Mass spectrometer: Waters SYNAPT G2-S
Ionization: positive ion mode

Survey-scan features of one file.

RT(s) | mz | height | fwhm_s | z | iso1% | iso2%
1016 | 552.627 | 5.9e2 | 27 | - | - | -
1016 | 332.351 | 4.5e2 | 15 | - | - | -
1016 | 374.120 | 4.0e2 | 6 | - | - | -
1016 | 327.196 | 4.0e2 | 17 | - | - | -
1018 | 313.155 | 9.9e2 | 45 | - | - | -
1018 | 429.089 | 8.2e2 | 6 | - | - | -
1018 | 276.103 | 7.4e2 | 14 | - | - | -
1018 | 256.114 | 4.8e2 | 20 | - | - | -
1018 | 764.205 | 4.4e2 | 23 | - | - | -
1018 | 403.145 | 4.3e2 | 18 | - | - | -
1019 | 283.045 | 6.8e2 | 12 | - | - | -
1019 | 258.075 | 5.4e2 | 10 | - | - | -
1019 | 368.419 | 5.1e2 | 93 | - | - | -
1019 | 301.067 | 4.8e2 | 11 | - | - | -
1019 | 343.010 | 4.5e2 | 46 | - | - | -
1019 | 379.130 | 4.3e2 | 13 | - | - | -
1019 | 346.341 | 4.2e2 | 30 | - | - | -
1019 | 440.169 | 4.2e2 | 37 | - | - | -
1019 | 300.212 | 4.0e2 | 39 | - | - | -
1020 | 530.521 | 9.4e2 | 72 | - | - | -
1020 | 707.119 | 7.3e2 | 32 | - | - | -
1020 | 475.127 | 6.5e2 | 18 | - | - | -
1020 | 363.305 | 6.4e2 | 124 | - | - | -
1020 | 317.099 | 4.4e2 | 24 | - | - | -
1020 | 139.121 | 4.4e2 | 75 | - | - | -
1020 | 253.114 | 4.2e2 | 20 | - | - | -
1021 | 845.685 | 7.1e2 | 18 | - | - | -
1021 | 432.101 | 5.5e2 | 87 | - | - | -
1021 | 294.140 | 5.2e2 | 13 | - | - | -
1021 | 121.063 | 4.7e2 | 19 | - | - | -
1021 | 279.101 | 4.4e2 | 31 | - | - | -
1022 | 305.060 | 9.3e2 | 62 | - | - | -
1022 | 460.471 | 8.9e2 | 108 | - | - | -
1022 | 781.139 | 7.8e2 | 41 | - | - | -
1022 | 327.377 | 5.2e2 | 15 | - | - | -
1022 | 345.076 | 5.1e2 | 8 | - | - | -
1022 | 422.187 | 4.5e2 | 12 | - | - | -
1022 | 161.024 | 4.3e2 | 11 | - | - | -
1022 | 355.092 | 4.2e2 | 56 | - | - | -
1022 | 238.103 | 4.1e2 | 19 | - | - | -
